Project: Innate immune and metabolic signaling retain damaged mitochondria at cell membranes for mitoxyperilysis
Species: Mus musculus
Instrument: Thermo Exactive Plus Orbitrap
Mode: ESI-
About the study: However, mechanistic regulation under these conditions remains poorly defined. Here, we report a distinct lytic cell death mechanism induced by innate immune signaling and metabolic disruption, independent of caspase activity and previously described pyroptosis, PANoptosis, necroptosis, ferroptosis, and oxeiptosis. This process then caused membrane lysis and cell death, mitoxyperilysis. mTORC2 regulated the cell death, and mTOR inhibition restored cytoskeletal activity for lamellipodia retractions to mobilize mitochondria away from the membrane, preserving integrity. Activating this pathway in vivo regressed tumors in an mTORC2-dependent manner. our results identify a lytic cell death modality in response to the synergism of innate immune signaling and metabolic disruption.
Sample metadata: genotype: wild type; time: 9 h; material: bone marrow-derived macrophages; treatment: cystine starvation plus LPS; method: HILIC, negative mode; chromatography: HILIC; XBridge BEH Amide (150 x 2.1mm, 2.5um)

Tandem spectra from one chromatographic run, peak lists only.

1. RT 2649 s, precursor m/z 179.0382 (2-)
Dominant [50-100%]	53.189, 76.895, 85.820, 89.565, 91.634, 135.045, 155.781
Major [20-50%]	53.859, 77.821, 82.507, 86.271, 123.164

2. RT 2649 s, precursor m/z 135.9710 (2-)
Dominant [50-100%]	135.971
Minor [5-20%]	80.965
Trace [0-5%]	51.365, 52.110, 53.235, 53.262, 63.951, 64.550, 64.903, 72.558, 77.665, 94.030, 96.679, 99.143, 99.286, 103.248, 105.595, 105.960, 108.912, 111.336, 112.897, 153.072

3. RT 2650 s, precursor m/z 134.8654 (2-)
Dominant [50-100%]	134.865
Trace [0-5%]	135.045

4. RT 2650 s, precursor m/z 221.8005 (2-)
Dominant [50-100%]	123.902
Minor [5-20%]	221.801

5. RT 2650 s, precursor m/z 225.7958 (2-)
Dominant [50-100%]	125.900
Major [20-50%]	123.902, 127.897, 225.796

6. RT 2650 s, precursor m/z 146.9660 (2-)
Dominant [50-100%]	61.988

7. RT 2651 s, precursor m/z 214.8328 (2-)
Dominant [50-100%]	114.936, 116.934
Major [20-50%]	125.900
Minor [5-20%]	123.902, 214.833

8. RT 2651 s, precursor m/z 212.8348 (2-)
Dominant [50-100%]	114.936
Major [20-50%]	123.902
Minor [5-20%]	212.835

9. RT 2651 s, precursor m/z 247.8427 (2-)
Dominant [50-100%]	123.902, 125.900
Major [20-50%]	203.853
Minor [5-20%]	103.957, 147.947

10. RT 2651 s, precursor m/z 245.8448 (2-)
Dominant [50-100%]	123.902
Minor [5-20%]	103.957, 147.947, 201.855

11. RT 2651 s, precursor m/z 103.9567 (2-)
Dominant [50-100%]	103.957
Trace [0-5%]	52.842, 53.659, 54.680, 56.648, 62.177, 65.209, 70.852, 75.628, 98.748, 107.595, 120.128

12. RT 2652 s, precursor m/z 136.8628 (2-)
Dominant [50-100%]	136.863
Minor [5-20%]	59.013, 92.977
Trace [0-5%]	93.035, 94.980

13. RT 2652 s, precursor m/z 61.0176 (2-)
Dominant [50-100%]	61.018
Trace [0-5%]	60.993

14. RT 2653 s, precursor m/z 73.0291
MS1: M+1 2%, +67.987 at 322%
Dominant [50-100%]	73.029
Trace [0-5%]	70.999

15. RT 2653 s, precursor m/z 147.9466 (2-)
Dominant [50-100%]	103.957
Trace [0-5%]	147.946

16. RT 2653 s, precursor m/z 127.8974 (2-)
Dominant [50-100%]	127.897
Minor [5-20%]	86.025
Trace [0-5%]	51.405, 53.006, 53.936, 58.029, 58.282, 60.279, 63.120, 65.623, 97.845, 102.654, 114.139, 117.633, 135.724

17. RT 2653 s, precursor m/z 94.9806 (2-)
Dominant [50-100%]	76.970
Major [20-50%]	94.981

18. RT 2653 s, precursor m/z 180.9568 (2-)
Dominant [50-100%]	92.977, 136.967
Major [20-50%]	59.013

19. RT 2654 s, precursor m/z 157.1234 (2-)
Dominant [50-100%]	112.923, 157.123
Minor [5-20%]	57.975, 59.013, 139.076
Trace [0-5%]	97.066, 113.061, 113.097, 141.891

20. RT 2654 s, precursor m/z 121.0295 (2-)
Dominant [50-100%]	121.030
Trace [0-5%]	55.258, 61.988, 62.572, 70.072, 70.249, 70.420, 75.406, 76.416, 76.519, 78.967, 83.845, 83.889, 91.633, 93.034, 96.977, 98.625, 98.789, 115.834, 125.255, 129.635

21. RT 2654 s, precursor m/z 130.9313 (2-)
Dominant [50-100%]	130.931
Minor [5-20%]	87.045
Trace [0-5%]	50.284, 54.988, 56.436, 57.129, 59.104, 63.074, 63.170, 68.756, 84.461, 85.066, 94.073, 111.296, 116.007, 135.006

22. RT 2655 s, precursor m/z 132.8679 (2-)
Dominant [50-100%]	132.868
Trace [0-5%]	132.929, 133.066

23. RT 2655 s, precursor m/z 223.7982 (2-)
Dominant [50-100%]	123.902, 125.900
Major [20-50%]	223.798

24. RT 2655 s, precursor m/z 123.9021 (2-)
Dominant [50-100%]	123.902

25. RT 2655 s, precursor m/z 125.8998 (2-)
Dominant [50-100%]	125.900
Trace [0-5%]	71.471

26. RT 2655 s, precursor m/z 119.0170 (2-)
Dominant [50-100%]	119.017
Major [20-50%]	76.970
Minor [5-20%]	94.981, 101.006
Trace [0-5%]	60.975, 117.001, 137.028

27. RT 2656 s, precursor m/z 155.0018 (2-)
Dominant [50-100%]	91.633, 113.061, 139.892
Major [20-50%]	57.975, 59.013, 67.972, 77.075, 82.122, 93.841, 95.050, 111.082, 112.618, 118.238

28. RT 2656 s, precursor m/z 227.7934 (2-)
Dominant [50-100%]	125.900, 127.897
Major [20-50%]	227.794

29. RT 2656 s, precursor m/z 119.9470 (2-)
Dominant [50-100%]	61.988
Trace [0-5%]	76.970, 77.969

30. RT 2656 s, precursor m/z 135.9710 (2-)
Dominant [50-100%]	135.971
Minor [5-20%]	80.965
Trace [0-5%]	50.132, 51.070, 59.892, 79.957, 83.091, 84.576, 86.163, 92.356, 94.029, 105.960, 108.733, 108.794, 109.942, 121.514, 152.133
